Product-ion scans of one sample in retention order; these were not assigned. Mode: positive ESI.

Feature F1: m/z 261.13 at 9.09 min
261.13 / 1000 | 192.07 / 98 | 225.95 / 82 | 245.90 / 81 | 53.03 / 73 | 127.89 / 72 | 261.00 / 69 | 177.16 / 67 | 224.97 / 66 | 107.83 / 64 | 165.06 / 64 | 146.36 / 62 | 219.89 / 62 | 246.18 / 62 | 259.15 / 62 | 131.95 / 61 | 234.06 / 59 | 259.06 / 59 | 252.62 / 56 | 130.97 / 55 | 152.96 / 53 | 256.50 / 53

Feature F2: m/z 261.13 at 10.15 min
261.13 / 1000 | 174.39 / 105 | 238.95 / 101 | 158.63 / 99 | 176.98 / 99 | 108.51 / 98 | 64.98 / 92 | 201.95 / 91 | 204.75 / 89 | 194.98 / 87 | 200.59 / 87 | 259.12 / 85 | 53.24 / 83 | 168.53 / 78 | 72.05 / 75 | 158.96 / 75 | 237.00 / 73 | 236.98 / 69 | 64.82 / 68 | 223.54 / 68 | 230.00 / 66 | 199.86 / 64

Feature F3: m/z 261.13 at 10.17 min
261.13 / 1000 | 119.15 / 83 | 255.72 / 76 | 226.43 / 74 | 81.47 / 71 | 230.71 / 68 | 161.92 / 67 | 198.96 / 63 | 162.03 / 59 | 256.95 / 57 | 259.12 / 57 | 260.94 / 57 | 140.07 / 56 | 95.48 / 53 | 95.60 / 53 | 129.41 / 53 | 207.97 / 53 | 239.08 / 51 | 244.63 / 51 | 79.64 / 50

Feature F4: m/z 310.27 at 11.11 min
310.27 / 1000 | 307.76 / 68 | 263.56 / 48 | 114.50 / 42 | 204.59 / 36 | 211.13 / 36 | 224.04 / 36 | 279.24 / 36 | 294.22 / 35 | 310.21 / 34 | 158.30 / 33 | 189.68 / 33 | 243.12 / 33 | 290.69 / 33 | 107.96 / 33 | 266.36 / 33 | 158.34 / 30 | 278.72 / 30 | 174.90 / 30 | 277.43 / 30 | 164.48 / 29 | 202.42 / 29

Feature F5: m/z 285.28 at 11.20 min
285.28 / 1000 | 254.14 / 889 | 115.97 / 679 | 193.93 / 642 | 242.28 / 629 | 111.58 / 617 | 160.73 / 593 | 201.40 / 593 | 86.58 / 580 | 250.82 / 580 | 262.04 / 580 | 89.34 / 568 | 102.09 / 556 | 78.98 / 543 | 115.38 / 543 | 268.26 / 543 | 285.16 / 543 | 204.97 / 531 | 247.89 / 519 | 90.54 / 506 | 167.10 / 506 | 222.99 / 506

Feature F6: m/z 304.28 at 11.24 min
304.28 / 1000 | 256.26 / 78 | 81.78 / 36 | 263.90 / 31 | 129.21 / 27 | 287.60 / 23 | 176.47 / 22 | 170.86 / 22 | 189.20 / 22 | 175.77 / 22 | 231.09 / 22 | 124.49 / 20 | 304.00 / 20 | 125.02 / 20 | 207.98 / 20 | 286.27 / 19 | 203.30 / 19 | 96.03 / 19 | 189.88 / 19 | 257.15 / 19 | 213.58 / 18 | 304.13 / 18

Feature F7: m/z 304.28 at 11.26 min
304.28 / 1000 | 256.26 / 124 | 118.08 / 29 | 263.90 / 24 | 172.87 / 22 | 86.65 / 21 | 280.86 / 19 | 302.69 / 19 | 257.26 / 19 | 241.02 / 19 | 161.54 / 18 | 57.18 / 18 | 231.31 / 18 | 286.27 / 17 | 148.71 / 17 | 280.98 / 17 | 95.01 / 16 | 148.98 / 16 | 161.42 / 16 | 163.87 / 16 | 304.45 / 16 | 177.70 / 15

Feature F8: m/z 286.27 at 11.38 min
286.27 / 1000 | 268.26 / 976 | 269.26 / 198 | 270.28 / 150 | 275.92 / 95 | 112.63 / 87 | 253.88 / 85 | 286.12 / 82 | 239.26 / 81 | 262.34 / 81 | 84.19 / 77 | 131.10 / 77 | 249.15 / 77 | 266.26 / 76 | 232.45 / 74 | 265.57 / 74 | 286.19 / 74 | 106.22 / 72 | 151.09 / 68 | 193.63 / 68 | 134.09 / 64 | 268.13 / 64

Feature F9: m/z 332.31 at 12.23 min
332.32 / 1000 | 284.29 / 138 | 332.18 / 62 | 285.88 / 56 | 268.93 / 53 | 133.06 / 47 | 108.98 / 47 | 182.50 / 44 | 235.22 / 44 | 261.10 / 44 | 45.92 / 43 | 146.60 / 41 | 315.72 / 41 | 330.29 / 41 | 183.57 / 40 | 87.62 / 39 | 229.73 / 39 | 290.85 / 39 | 308.22 / 39 | 328.33 / 39 | 58.99 / 38 | 308.86 / 37

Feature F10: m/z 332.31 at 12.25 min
332.32 / 1000 | 284.29 / 106 | 285.29 / 105 | 217.09 / 81 | 291.64 / 81 | 140.33 / 78 | 158.94 / 77 | 235.04 / 73 | 236.60 / 73 | 215.80 / 69 | 88.07 / 66 | 271.27 / 66 | 278.72 / 66 | 101.08 / 64 | 292.30 / 64 | 57.53 / 63 | 183.30 / 63 | 264.96 / 63 | 49.21 / 62 | 155.11 / 59 | 174.83 / 59 | 220.04 / 59

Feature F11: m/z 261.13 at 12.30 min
261.13 / 1000 | 259.29 / 104 | 91.35 / 56 | 134.75 / 55 | 176.98 / 54 | 146.50 / 52 | 128.08 / 51 | 242.55 / 51 | 115.96 / 46 | 220.98 / 46 | 228.60 / 46 | 247.46 / 44 | 80.99 / 43 | 224.06 / 43 | 207.01 / 40 | 207.49 / 39 | 166.92 / 37 | 183.51 / 37 | 258.27 / 37 | 180.94 / 36 | 165.72 / 35 | 235.11 / 35

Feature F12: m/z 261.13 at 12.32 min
261.13 / 1000 | 230.61 / 61 | 48.81 / 56 | 207.03 / 56 | 88.69 / 54 | 64.95 / 53 | 140.10 / 53 | 220.08 / 52 | 94.49 / 51 | 204.40 / 51 | 171.82 / 50 | 136.93 / 49 | 224.01 / 49 | 204.79 / 47 | 128.48 / 46 | 143.27 / 46 | 180.45 / 46 | 222.72 / 46 | 221.05 / 44 | 237.99 / 44 | 110.37 / 42 | 212.37 / 42

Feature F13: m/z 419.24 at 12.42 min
419.24 / 1000 | 395.10 / 129 | 214.00 / 102 | 311.72 / 101 | 350.55 / 101 | 237.59 / 85 | 355.15 / 85 | 181.96 / 83 | 361.24 / 78 | 417.26 / 78 | 75.96 / 76 | 96.74 / 76 | 95.08 / 72 | 248.90 / 72 | 281.90 / 72 | 308.04 / 72 | 374.01 / 72 | 393.87 / 72 | 170.59 / 71 | 378.14 / 71 | 417.20 / 71 | 399.26 / 69

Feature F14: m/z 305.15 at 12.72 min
305.16 / 1000 | 305.21 / 78 | 263.89 / 76 | 179.29 / 69 | 288.89 / 68 | 190.93 / 67 | 267.75 / 66 | 215.09 / 62 | 191.92 / 61 | 95.40 / 58 | 218.90 / 54 | 186.27 / 53 | 305.28 / 52 | 179.35 / 48 | 282.63 / 48 | 195.14 / 47 | 281.91 / 47 | 300.96 / 47 | 100.40 / 46 | 106.95 / 46 | 107.97 / 45 | 209.07 / 43

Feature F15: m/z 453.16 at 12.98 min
453.17 / 1000 | 311.26 / 235 | 312.26 / 154 | 239.17 / 68 | 178.06 / 53 | 219.20 / 49 | 137.06 / 48 | 301.86 / 48 | 73.66 / 46 | 283.09 / 43 | 56.58 / 42 | 123.12 / 42 | 322.95 / 41 | 419.27 / 40 | 49.55 / 40 | 435.40 / 39 | 163.15 / 37 | 337.86 / 37 | 451.40 / 37 | 168.63 / 36 | 355.07 / 35 | 105.74 / 34

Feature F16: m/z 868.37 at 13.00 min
453.17 / 1000 | 454.17 / 243 | 455.16 / 199 | 438.20 / 72 | 453.11 / 62 | 285.91 / 49 | 103.85 / 48 | 158.96 / 46 | 176.43 / 46 | 315.58 / 46 | 278.08 / 45 | 141.80 / 44 | 312.27 / 44 | 429.77 / 44 | 452.50 / 44 | 239.85 / 39 | 338.49 / 39 | 455.01 / 39 | 727.94 / 39 | 288.93 / 38 | 437.19 / 38 | 675.61 / 38

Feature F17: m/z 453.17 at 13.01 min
453.17 / 1000 | 311.26 / 157 | 410.04 / 106 | 432.17 / 104 | 289.49 / 97 | 169.70 / 79 | 436.34 / 79 | 453.42 / 79 | 201.05 / 77 | 280.27 / 76 | 312.46 / 76 | 313.27 / 74 | 453.33 / 74 | 148.65 / 72 | 123.09 / 68 | 237.23 / 68 | 291.88 / 68 | 369.60 / 68 | 53.94 / 67 | 239.16 / 67 | 263.25 / 65 | 266.87 / 63

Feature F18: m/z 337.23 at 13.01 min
337.24 / 1000 | 335.19 / 118 | 146.04 / 104 | 230.81 / 92 | 270.96 / 92 | 319.28 / 92 | 236.19 / 84 | 266.87 / 84 | 183.70 / 82 | 225.86 / 82 | 164.11 / 76 | 273.63 / 76 | 63.14 / 71 | 230.89 / 71 | 292.90 / 69 | 335.22 / 69 | 337.11 / 59 | 337.32 / 55 | 239.16 / 53

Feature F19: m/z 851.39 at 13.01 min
437.19 / 1000 | 438.20 / 266 | 439.19 / 124 | 305.96 / 65 | 273.82 / 61 | 197.76 / 60 | 432.24 / 57 | 440.16 / 55 | 238.87 / 54 | 437.09 / 52 | 437.99 / 52 | 418.34 / 48 | 71.71 / 45 | 437.29 / 45 | 327.79 / 44 | 526.69 / 44 | 738.16 / 43 | 763.74 / 41

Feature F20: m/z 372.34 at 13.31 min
372.35 / 1000 | 283.26 / 760 | 284.27 / 197 | 225.09 / 58 | 121.00 / 47 | 143.05 / 43 | 241.18 / 41 | 336.82 / 41 | 193.79 / 40 | 109.10 / 39 | 60.28 / 38 | 241.66 / 38 | 78.84 / 37 | 252.89 / 37 | 266.79 / 37 | 285.26 / 36 | 282.97 / 36 | 293.21 / 36 | 307.22 / 36 | 305.16 / 35 | 306.03 / 35 | 327.20 / 35

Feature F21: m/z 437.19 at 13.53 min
437.19 / 1000 | 434.23 / 94 | 437.41 / 93 | 312.80 / 85 | 385.09 / 78 | 273.33 / 75 | 427.51 / 75 | 357.33 / 73 | 264.10 / 72 | 303.12 / 72 | 184.89 / 70 | 369.00 / 70 | 383.32 / 70 | 435.20 / 70 | 337.26 / 68 | 270.09 / 67 | 397.23 / 67 | 437.03 / 67 | 370.86 / 65 | 376.97 / 64 | 141.16 / 62 | 337.39 / 62

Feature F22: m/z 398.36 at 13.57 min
398.36 / 1000 | 309.28 / 311 | 357.08 / 48 | 376.90 / 39 | 370.99 / 38 | 49.43 / 37 | 169.01 / 36 | 132.11 / 33 | 270.14 / 33 | 149.13 / 33 | 316.17 / 32 | 133.44 / 31 | 227.12 / 31 | 377.90 / 31 | 100.22 / 31 | 214.28 / 31 | 293.14 / 31 | 362.04 / 31 | 381.28 / 31 | 235.20 / 30 | 298.30 / 30 | 89.10 / 29

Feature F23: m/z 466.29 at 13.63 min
325.27 / 1000 | 326.27 / 424 | 327.27 / 121 | 443.23 / 103 | 134.41 / 92 | 218.30 / 85 | 367.02 / 85 | 121.10 / 81 | 440.81 / 79 | 66.85 / 77 | 94.45 / 77 | 139.12 / 77 | 222.12 / 77 | 323.99 / 76 | 353.87 / 74 | 425.23 / 74 | 71.93 / 72 | 246.95 / 69 | 303.89 / 68 | 393.85 / 68 | 406.78 / 68 | 324.74 / 66

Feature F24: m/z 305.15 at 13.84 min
305.16 / 1000 | 303.14 / 147 | 252.38 / 33 | 290.90 / 29 | 229.07 / 28 | 227.89 / 27 | 241.15 / 26 | 182.59 / 26 | 280.87 / 26 | 289.77 / 26 | 132.61 / 25 | 260.89 / 25 | 304.90 / 25 | 227.08 / 25 | 305.25 / 25 | 70.18 / 24 | 265.90 / 24 | 301.94 / 24 | 57.30 / 23 | 68.99 / 23 | 82.34 / 23 | 162.91 / 23

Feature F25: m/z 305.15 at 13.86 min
305.16 / 1000 | 303.14 / 279 | 70.34 / 88 | 216.16 / 85 | 227.89 / 80 | 189.42 / 76 | 99.95 / 74 | 303.18 / 74 | 273.00 / 73 | 265.92 / 70 | 244.91 / 67 | 117.80 / 65 | 213.86 / 64 | 258.62 / 64 | 166.18 / 62 | 95.49 / 61 | 121.02 / 61 | 185.89 / 61 | 190.87 / 59 | 149.02 / 58 | 245.96 / 58 | 257.34 / 58

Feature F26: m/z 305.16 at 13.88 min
305.16 / 1000 | 303.14 / 140 | 211.89 / 57 | 205.04 / 56 | 192.10 / 48 | 281.32 / 48 | 232.02 / 45 | 246.52 / 45 | 305.22 / 45 | 208.88 / 44 | 280.86 / 44 | 109.07 / 43 | 245.07 / 43 | 299.27 / 42 | 75.21 / 41 | 271.54 / 41 | 303.20 / 41 | 249.14 / 40 | 265.12 / 40 | 130.93 / 39 | 270.62 / 39 | 244.15 / 37

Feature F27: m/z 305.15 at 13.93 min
305.16 / 1000 | 52.88 / 44 | 61.46 / 40 | 263.11 / 38 | 262.86 / 36 | 305.21 / 36 | 298.09 / 35 | 229.22 / 34 | 278.13 / 34 | 240.13 / 33 | 290.01 / 33 | 226.89 / 32 | 108.96 / 31 | 136.09 / 30 | 156.97 / 30 | 189.72 / 30 | 255.63 / 29 | 257.02 / 29 | 211.59 / 29 | 262.48 / 29 | 302.61 / 29 | 305.24 / 29

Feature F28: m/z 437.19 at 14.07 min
437.19 / 1000 | 421.36 / 191 | 339.29 / 173 | 337.28 / 120 | 370.89 / 116 | 214.84 / 110 | 357.36 / 110 | 322.95 / 104 | 383.32 / 100 | 62.58 / 96 | 213.05 / 96 | 421.03 / 96 | 345.50 / 94 | 346.88 / 94 | 271.01 / 91 | 369.18 / 89 | 145.27 / 87 | 158.87 / 87 | 304.11 / 85 | 339.13 / 83 | 333.28 / 81 | 393.12 / 81

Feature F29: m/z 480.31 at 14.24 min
339.29 / 1000 | 340.29 / 203 | 341.29 / 141 | 321.32 / 133 | 461.43 / 96 | 480.44 / 90 | 322.33 / 80 | 480.29 / 76 | 462.30 / 61 | 308.29 / 59 | 240.09 / 55 | 472.31 / 55 | 190.78 / 54 | 419.39 / 50 | 477.65 / 50 | 279.93 / 48 | 137.14 / 46 | 167.22 / 46 | 323.53 / 46 | 216.06 / 45 | 226.15 / 45 | 305.00 / 45

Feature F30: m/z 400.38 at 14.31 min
400.38 / 1000 | 311.29 / 406 | 312.30 / 209 | 400.09 / 95 | 106.25 / 93 | 129.43 / 86 | 307.85 / 84 | 398.34 / 79 | 382.29 / 77 | 180.45 / 76 | 288.44 / 76 | 321.27 / 74 | 379.13 / 74 | 162.06 / 72 | 111.08 / 70 | 191.07 / 69 | 57.39 / 67 | 156.46 / 67 | 260.77 / 67 | 296.00 / 65 | 397.33 / 56

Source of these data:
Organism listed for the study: Microbial and fungal isolates from lichen
Instrument: maXis
Study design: Microbial isolates (bacteria, fungi, cyanobacteria) were cultured from a Peltigera hymenina lichen on different agar media and extracted for LC-MS/MS. The data were co-networked with lichen scrape spectra to assign molecules to producer microbes.
Preparation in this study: Agar plugs extracted with 4:1 ethyl acetate-methanol plus 0.1% TFA, sonicated, dried, resuspended in acetonitrile; UHPLC Kinetex C18 with water/acetonitrile formic acid gradient, maXis Q-TOF, ESI positive, data-dependent MS/MS.
Run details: material: agar culture extract
Dataset: Lichen isolates
Repository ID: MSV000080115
